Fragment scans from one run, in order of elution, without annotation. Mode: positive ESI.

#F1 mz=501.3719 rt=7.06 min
501.378: 100;
158.959: 35;
157.107: 27;
176.087: 26;
397.161: 26;
284.261: 25;
184.889: 24;
148.119: 22;
194.796: 19;
246.955: 19;
355.857: 19;
371.165: 19;
498.359: 19;
329.150: 18;
445.147: 17;
200.857: 16;
434.172: 14;
331.295: 9

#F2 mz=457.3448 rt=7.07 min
457.347: 100;
158.165: 12;
204.173: 12;
353.107: 12;
156.014: 12;
318.275: 11;
140.146: 11;
143.021: 11;
437.146: 10;
438.304: 10;
128.067: 10;
399.203: 10;
148.975: 9;
234.209: 9;
333.269: 9;
349.239: 9;
371.165: 8;
411.311: 8

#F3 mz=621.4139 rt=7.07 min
226.954: 100;
556.361: 92;
619.822: 92;
281.065: 88;
340.010: 72;
349.206: 72;
619.425: 72;
205.187: 70;
303.155: 70;
584.356: 60;
213.131: 58;
579.276: 58;
619.664: 57;
171.105: 53;
563.817: 53;
618.480: 52;
606.477: 50;
480.348: 47

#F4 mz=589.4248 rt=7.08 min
589.422: 100;
556.370: 9;
518.213: 9;
355.872: 8;
371.763: 8;
312.133: 7;
529.039: 7;
381.807: 7;
428.121: 7;
291.891: 7;
200.862: 6;
460.119: 6;
184.890: 6;
191.168: 6;
235.212: 6;
423.243: 6;
587.559: 6;
346.796: 6

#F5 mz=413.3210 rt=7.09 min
413.325: 100;
256.229: 39;
309.719: 34;
243.949: 33;
373.153: 31;
371.153: 28;
342.237: 26;
129.989: 23;
295.083: 22;
356.030: 19;
371.859: 19;
301.093: 18;
137.030: 16;
176.801: 15;
186.814: 3

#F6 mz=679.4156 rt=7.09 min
677.454: 100;
311.290: 56;
589.766: 48;
386.199: 46;
329.847: 43;
148.929: 42;
143.014: 40;
294.895: 40;
541.221: 37;
226.953: 36;
507.141: 35;
586.628: 35;
218.956: 34;
220.171: 34;
421.251: 34;
218.788: 33;
365.860: 33;
447.182: 33

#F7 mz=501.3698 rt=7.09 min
415.381: 100;
150.129: 91;
196.977: 89;
430.406: 87;
252.877: 76;
437.171: 71;
427.882: 67;
499.376: 67;
460.209: 64;
243.942: 53;
380.199: 27;
496.494: 24;
383.661: 22

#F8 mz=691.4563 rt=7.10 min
691.461: 100;
494.930: 21;
380.987: 20;
453.831: 20;
226.956: 19;
229.035: 19;
364.158: 19;
311.294: 18;
352.927: 18;
216.919: 17;
405.134: 17;
663.486: 17;
465.759: 16;
496.215: 16;
681.068: 16;
353.267: 15;
619.455: 15;
184.886: 15

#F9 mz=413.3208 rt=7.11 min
413.326: 100;
281.201: 40;
283.261: 30;
297.271: 27;
371.149: 25;
115.063: 18;
373.157: 16;
279.222: 14

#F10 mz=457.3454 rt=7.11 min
225.008: 100;
116.996: 87;
455.316: 85;
334.213: 74;
306.055: 70;
362.985: 66;
302.085: 62;
180.975: 60;
242.781: 60;
432.468: 53;
301.200: 19

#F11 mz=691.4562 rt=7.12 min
691.455: 100;
521.330: 36;
164.129: 34;
625.593: 32;
238.988: 30;
248.050: 30;
345.048: 30;
265.957: 29;
303.723: 28;
482.823: 28;
135.001: 26;
588.138: 26;
424.283: 26;
313.171: 25;
409.206: 25;
142.156: 24;
302.206: 23;
374.831: 23

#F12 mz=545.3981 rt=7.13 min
545.402: 100;
139.031: 12;
350.292: 11;
303.089: 10;
133.072: 9;
481.194: 9;
184.889: 8;
379.985: 8;
540.074: 8;
119.087: 8;
463.194: 8;
186.158: 8;
133.995: 7;
158.961: 7;
349.883: 7;
254.820: 7;
542.811: 7;
543.790: 7

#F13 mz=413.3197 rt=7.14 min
413.324: 100;
121.096: 58;
180.087: 45;
187.962: 43;
119.079: 41;
371.153: 41;
120.985: 40;
121.068: 38;
380.393: 35;
320.808: 34;
192.006: 28;
277.864: 27;
343.136: 27;
202.162: 26;
153.048: 23;
404.685: 11

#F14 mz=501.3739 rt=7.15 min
501.377: 100;
296.178: 12;
260.886: 11;
311.178: 11;
311.294: 10;
425.210: 10;
184.886: 10;
443.242: 10;
499.367: 10;
463.186: 9;
457.217: 9;
137.058: 9;
225.112: 8;
389.370: 8;
291.171: 8;
317.203: 8;
174.125: 8;
498.963: 8

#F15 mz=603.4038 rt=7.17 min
603.410: 100;
221.212: 20;
435.043: 20;
197.005: 18;
463.121: 17;
601.453: 16;
466.335: 16;
474.299: 16;
160.108: 15;
601.380: 14;
239.955: 13;
402.373: 12;
601.418: 12;
463.194: 11;
382.659: 10;
432.883: 9;
366.341: 9;
597.437: 9

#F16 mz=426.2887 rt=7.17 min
175.182: 100;
166.939: 80;
201.043: 72;
323.133: 60;
311.301: 58;
332.821: 42;
379.947: 42;
248.891: 34;
377.332: 34;
128.076: 18

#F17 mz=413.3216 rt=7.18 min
413.328: 100;
95.994: 18;
346.807: 17;
247.925: 16;
272.141: 16;
396.174: 15;
177.063: 14;
189.066: 14;
238.115: 14;
396.435: 14;
242.288: 14;
317.079: 14;
406.210: 14;
173.194: 13;
260.006: 13;
157.000: 13;
304.126: 12;
333.268: 12

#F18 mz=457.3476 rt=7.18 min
457.352: 100;
351.116: 16;
252.123: 15;
224.128: 15;
259.124: 14;
184.126: 12;
129.051: 12;
379.784: 11;
391.249: 11;
451.726: 11;
454.352: 11;
447.893: 10;
184.891: 10;
211.111: 10;
371.160: 10;
315.225: 7;
308.358: 7;
447.236: 6

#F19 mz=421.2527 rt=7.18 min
153.058: 100;
153.042: 25;
419.317: 23;
309.922: 22;
153.023: 21;
309.131: 21;
358.920: 21;
149.031: 21;
107.047: 19;
171.064: 17;
125.057: 17;
273.903: 16;
135.040: 15;
421.259: 15;
249.116: 15;
419.190: 14;
391.186: 13;
310.665: 8

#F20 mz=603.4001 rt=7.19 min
603.403: 100;
471.256: 59;
601.367: 45;
490.542: 44;
429.291: 43;
243.098: 42;
321.136: 42;
342.090: 42;
600.388: 40;
399.194: 38;
215.132: 37;
409.266: 37;
177.110: 36;
478.808: 36;
553.800: 35;
198.859: 30;
265.954: 30;
330.780: 29

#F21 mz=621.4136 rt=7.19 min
619.064: 100;
591.386: 74;
550.115: 66;
335.076: 64;
619.277: 61;
215.129: 56;
347.994: 56;
561.344: 56;
175.035: 54;
619.424: 53;
450.188: 51;
552.115: 51;
285.823: 50;
619.373: 50;
266.211: 49;
294.044: 49;
290.947: 46;
477.324: 44

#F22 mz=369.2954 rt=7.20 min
369.299: 100;
156.918: 35;
282.290: 30;
171.855: 27;
283.254: 26;
297.816: 4

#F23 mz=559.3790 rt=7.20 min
559.381: 100;
270.069: 34;
503.333: 25;
226.953: 24;
200.947: 22;
136.051: 21;
397.827: 21;
411.326: 20;
414.829: 20;
421.471: 20;
283.258: 19;
557.464: 19;
316.831: 18;
314.028: 18;
358.230: 18;
557.391: 18;
324.781: 17;
330.871: 16

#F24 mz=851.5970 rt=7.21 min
851.605: 100;
200.862: 18;
133.029: 17;
728.885: 15;
252.866: 15;
284.851: 15;
419.158: 13;
675.960: 13;
444.278: 13;
251.208: 12;
359.957: 12;
644.673: 12;
679.510: 12;
106.946: 12;
603.509: 12;
543.966: 11;
795.898: 11;
835.061: 11

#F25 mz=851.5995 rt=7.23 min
226.945: 100;
537.385: 79;
409.186: 69;
677.001: 66;
416.233: 61;
172.866: 59;
377.135: 57;
493.894: 56;
574.915: 54;
616.704: 54;
227.139: 51;
315.108: 51;
379.171: 51;
707.815: 51;
385.175: 50;
414.781: 49;
645.932: 47;
413.290: 46

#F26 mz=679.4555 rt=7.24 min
679.459: 100;
204.116: 70;
677.480: 67;
337.061: 59;
492.802: 57;
628.404: 53;
224.906: 50;
381.310: 48;
291.939: 46;
283.224: 41;
335.233: 41;
200.952: 40;
605.413: 40;
407.300: 39;
162.055: 38;
176.039: 37;
184.902: 37;
203.066: 37

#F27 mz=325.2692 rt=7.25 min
186.223: 100;
295.179: 53;
206.993: 51;
147.070: 26

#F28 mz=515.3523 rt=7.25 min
515.352: 100;
366.124: 20;
459.143: 20;
196.174: 17;
326.732: 17;
181.079: 15;
108.044: 15;
332.862: 14;
501.198: 14;
289.164: 13;
345.152: 13;
303.107: 12;
210.949: 11;
169.070: 11;
142.945: 10;
395.414: 10;
513.715: 9;
477.316: 6

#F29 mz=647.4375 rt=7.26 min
335.223: 100;
336.221: 93;
647.446: 43;
283.218: 31;
644.557: 30;
224.883: 29;
335.139: 28;
325.280: 27;
374.104: 26;
346.787: 26;
391.120: 26;
644.386: 26;
362.352: 25;
541.115: 25;
627.083: 24;
501.362: 23;
565.165: 23;
337.091: 22

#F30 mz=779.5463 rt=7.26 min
779.548: 100;
544.352: 17;
218.971: 16;
265.971: 16;
598.830: 16;
165.930: 15;
377.252: 15;
649.255: 15;
107.968: 14;
134.999: 14;
226.962: 14;
324.838: 14;
408.224: 14;
129.044: 13;
399.219: 13;
777.566: 13;
335.226: 13;
364.933: 13

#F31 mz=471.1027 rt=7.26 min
286.035: 100;
140.068: 80;
251.214: 74;
207.907: 72;
173.118: 66;
379.385: 66;
116.053: 59;
132.080: 59;
142.940: 56;
184.894: 54;
289.123: 52;
172.120: 51;
328.133: 49;
359.109: 49;
429.284: 46;
427.784: 44;
254.112: 38;
428.426: 21

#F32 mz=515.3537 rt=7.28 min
313.235: 100;
226.956: 91;
484.220: 88;
445.332: 74;
242.922: 69;
172.116: 67;
184.878: 57;
189.050: 57;
259.159: 57;
151.069: 52;
199.098: 50;
144.932: 47;
482.260: 47;
512.412: 47;
166.854: 43;
411.319: 31;
409.267: 19

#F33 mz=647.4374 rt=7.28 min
647.433: 100;
254.103: 98;
335.219: 79;
294.140: 78;
268.134: 72;
169.080: 71;
286.136: 71;
602.469: 69;
149.060: 67;
397.792: 67;
309.912: 66;
388.844: 64;
602.391: 60;
283.255: 59;
401.847: 59;
226.962: 57;
305.186: 57;
309.299: 57

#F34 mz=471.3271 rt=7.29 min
471.329: 100;
172.115: 44;
469.301: 33;
121.020: 32;
128.141: 31;
344.823: 30;
205.099: 29;
130.064: 27;
154.885: 27;
425.330: 27;
116.055: 26;
384.449: 26;
174.125: 25;
331.204: 25;
133.086: 24;
261.938: 23;
253.754: 22;
237.014: 20

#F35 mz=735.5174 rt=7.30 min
735.522: 100;
733.574: 26;
202.983: 22;
498.816: 22;
135.001: 20;
320.854: 19;
620.863: 19;
294.946: 19;
564.829: 19;
353.260: 18;
311.912: 18;
241.128: 16;
593.731: 16;
250.880: 16;
732.297: 16;
298.911: 15;
562.797: 15;
129.991: 15

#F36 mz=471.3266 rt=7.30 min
471.332: 100;
172.111: 23;
468.444: 23;
107.968: 22;
176.063: 22;
116.051: 21;
469.323: 21;
105.065: 20;
196.115: 20;
155.051: 19;
468.547: 19;
134.020: 18;
269.860: 18;
402.127: 18;
97.956: 17;
155.101: 15;
281.148: 14;
329.107: 13

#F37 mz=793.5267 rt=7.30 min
793.532: 100;
371.153: 30;
574.730: 25;
257.953: 24;
563.855: 19;
226.947: 19;
283.007: 18;
783.750: 18;
465.214: 17;
403.349: 17;
184.894: 17;
304.974: 17;
463.190: 16;
621.061: 15;
132.992: 15;
276.188: 15;
791.553: 15;
279.126: 14

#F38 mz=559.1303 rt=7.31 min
173.097: 100;
535.514: 84;
553.641: 82;
284.277: 78;
410.850: 78;
276.856: 73;
184.892: 69;
340.123: 67;
381.986: 67;
284.818: 63;
149.839: 59;
224.886: 59;
388.157: 57;
328.832: 53;
357.165: 53;
557.417: 53;
353.013: 45;
504.335: 39

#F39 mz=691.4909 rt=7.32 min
691.497: 100;
107.970: 12;
226.971: 10;
311.297: 10;
257.122: 9;
678.965: 9;
167.134: 8;
179.071: 8;
203.168: 8;
184.894: 7;
380.071: 7;
175.035: 7;
606.417: 7;
242.849: 7;
571.432: 7;
252.882: 7;
689.508: 7;
365.130: 6

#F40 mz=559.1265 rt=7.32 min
209.039: 100;
238.268: 90;
203.117: 88;
286.001: 84;
185.891: 78;
379.993: 76;
526.378: 69;
140.144: 67;
267.140: 67;
487.330: 67;
555.886: 67;
109.065: 63;
469.228: 63;
511.205: 61;
557.398: 61;
184.881: 57;
414.757: 55;
473.332: 55

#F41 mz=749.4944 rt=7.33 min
347.793: 100;
175.960: 86;
252.889: 84;
285.016: 75;
392.758: 75;
691.506: 75;
311.294: 74;
320.893: 70;
458.192: 68;
186.894: 65;
256.940: 65;
322.868: 65;
416.258: 65;
461.243: 63;
681.655: 63;
709.375: 56;
694.713: 54;
711.622: 51

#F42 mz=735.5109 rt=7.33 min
735.506: 100;
384.788: 48;
710.327: 47;
511.358: 42;
174.995: 38;
184.889: 38;
251.091: 36;
433.317: 36;
545.429: 36;
428.813: 35;
355.204: 34;
251.126: 32;
435.429: 32;
236.915: 31;
339.140: 31;
442.819: 30;
364.044: 29;
395.220: 28

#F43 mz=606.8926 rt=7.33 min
604.446: 100;
263.009: 65;
301.186: 63;
269.151: 61;
299.073: 58;
290.757: 54;
605.363: 54;
226.956: 53;
225.041: 51;
603.458: 51;
310.311: 49;
107.047: 47;
603.380: 47;
158.966: 46;
252.867: 46;
337.131: 46;
281.041: 44;
282.287: 44

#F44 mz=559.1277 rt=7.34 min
559.136: 100;
173.076: 49;
557.304: 44;
158.959: 43;
355.782: 41;
387.757: 40;
392.187: 38;
184.889: 37;
556.407: 36;
167.021: 34;
185.886: 34;
556.370: 33;
269.135: 31;
283.264: 29;
557.341: 29;
370.992: 29;
406.729: 29;
252.234: 28

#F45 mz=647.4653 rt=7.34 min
647.466: 100;
629.327: 15;
158.966: 13;
216.928: 13;
644.400: 13;
606.162: 13;
337.350: 12;
577.485: 12;
122.930: 11;
226.948: 11;
448.458: 11;
639.025: 11;
337.851: 11;
455.397: 11;
288.038: 11;
372.968: 11;
560.301: 11;
193.105: 10

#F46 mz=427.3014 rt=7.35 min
311.297: 100;
427.301: 73;
318.154: 47;
137.130: 40;
210.094: 40;
390.132: 40;
347.148: 38;
100.951: 37;
184.891: 37;
142.945: 33;
165.166: 33;
283.087: 33;
221.911: 32;
357.142: 32;
158.961: 31;
283.271: 30;
251.138: 29;
389.212: 28

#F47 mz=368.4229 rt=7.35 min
368.426: 100;
97.097: 27;
202.946: 23;
191.111: 22;
218.961: 19;
193.149: 13;
142.997: 10;
302.940: 8

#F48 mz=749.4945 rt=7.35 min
749.497: 100;
749.486: 78;
634.365: 49;
704.298: 47;
158.959: 45;
343.206: 45;
379.214: 44;
137.062: 42;
351.131: 42;
716.957: 42;
245.094: 40;
682.086: 40;
518.798: 39;
694.345: 39;
714.918: 39;
400.851: 38;
706.513: 36;
274.193: 35

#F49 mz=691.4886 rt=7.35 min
691.485: 100;
618.984: 42;
107.964: 41;
163.040: 39;
443.133: 37;
522.858: 37;
184.894: 36;
330.874: 34;
363.694: 34;
295.124: 32;
472.813: 32;
377.035: 31;
385.171: 31;
144.125: 30;
646.772: 30;
352.912: 29;
659.708: 29;
508.109: 28

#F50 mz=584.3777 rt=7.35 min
584.376: 100;
260.857: 60;
211.765: 55;
581.384: 53;
372.173: 51;
421.246: 51;
582.413: 51;
306.167: 50;
278.143: 49;
185.897: 48;
310.129: 48;
371.164: 48;
224.879: 47;
582.576: 47;
243.949: 43;
311.293: 43;
255.233: 40;
192.171: 38

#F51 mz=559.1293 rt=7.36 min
121.048: 100;
142.944: 92;
261.140: 92;
165.092: 80;
247.239: 72;
535.329: 70;
559.126: 69;
199.179: 66;
187.109: 63;
280.728: 56;
452.010: 55;
547.523: 55;
551.947: 55;
282.291: 53;
286.345: 53;
252.870: 47;
302.064: 44;
557.394: 44

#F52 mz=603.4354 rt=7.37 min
603.441: 100;
601.399: 25;
184.891: 19;
334.749: 15;
247.146: 13;
207.913: 13;
158.969: 12;
599.419: 11;
570.339: 11;
221.146: 11;
457.281: 11;
517.350: 10;
475.231: 10;
483.371: 10;
490.023: 10;
250.177: 10;
320.801: 9;
544.588: 9

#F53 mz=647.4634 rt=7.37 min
647.468: 100;
227.082: 21;
172.114: 20;
500.155: 20;
144.924: 19;
561.391: 19;
186.082: 18;
586.561: 18;
445.240: 18;
438.274: 17;
348.893: 16;
144.073: 16;
268.854: 16;
306.885: 16;
388.848: 15;
158.961: 15;
200.933: 15;
184.875: 14

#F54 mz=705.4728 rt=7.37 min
705.472: 100;
97.071: 44;
444.908: 27;
176.066: 26;
527.415: 26;
561.773: 24;
311.129: 23;
672.437: 23;
246.139: 23;
197.976: 22;
184.892: 21;
226.952: 21;
453.238: 21;
284.811: 20;
291.232: 20;
629.467: 20;
213.082: 20;
371.157: 19

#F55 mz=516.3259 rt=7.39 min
516.332: 100;
248.128: 49;
456.300: 45;
175.114: 44;
220.150: 41;
404.213: 41;
135.098: 39;
147.048: 39;
221.113: 39;
318.158: 34;
405.250: 34;
163.114: 33;
202.128: 31;
266.141: 31;
131.080: 30;
267.147: 30;
347.935: 30;
147.118: 29

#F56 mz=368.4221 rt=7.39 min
368.425: 100;
324.333: 28;
268.267: 21;
229.289: 20;
139.083: 18;
142.943: 17;
264.273: 13;
237.173: 13;
340.175: 13;
301.204: 12

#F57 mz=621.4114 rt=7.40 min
621.411: 100;
217.102: 61;
584.385: 56;
340.344: 49;
378.785: 49;
445.286: 49;
619.460: 44;
346.792: 43;
505.301: 40;
618.403: 40;
619.424: 39;
200.857: 38;
311.326: 37;
618.139: 37;
309.316: 36;
310.115: 36;
477.308: 36;
290.096: 35

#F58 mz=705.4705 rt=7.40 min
117.972: 100;
473.840: 100;
374.917: 98;
579.991: 89;
226.960: 87;
295.179: 87;
607.781: 85;
145.937: 83;
319.156: 83;
367.809: 83;
105.033: 81;
158.954: 81;
185.043: 81;
233.920: 77;
256.960: 77;
471.425: 77;
558.471: 77;
321.222: 72

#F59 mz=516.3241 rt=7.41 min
202.128: 100;
456.316: 80;
516.316: 68;
248.128: 65;
115.026: 58;
443.310: 57;
344.185: 53;
220.138: 52;
271.980: 51;
147.111: 49;
194.144: 48;
433.222: 48;
514.325: 48;
405.203: 47;
304.303: 43;
345.185: 42;
266.134: 41;
446.387: 40

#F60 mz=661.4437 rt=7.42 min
661.453: 100;
550.634: 25;
107.972: 23;
158.976: 23;
372.166: 21;
472.463: 18;
659.398: 18;
641.060: 18;
658.466: 18;
496.946: 17;
385.241: 16;
581.352: 16;
301.203: 16;
263.167: 14;
264.969: 14;
548.296: 14;
659.315: 14;
115.946: 13

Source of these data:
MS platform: maXis
Run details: method: Bruker maXis qTOF, positive ESI, C18 reversed phase LC-MS/MS; run type: standard; material: natural product library compound MLS001157935
Title: NIH Natural Products Library
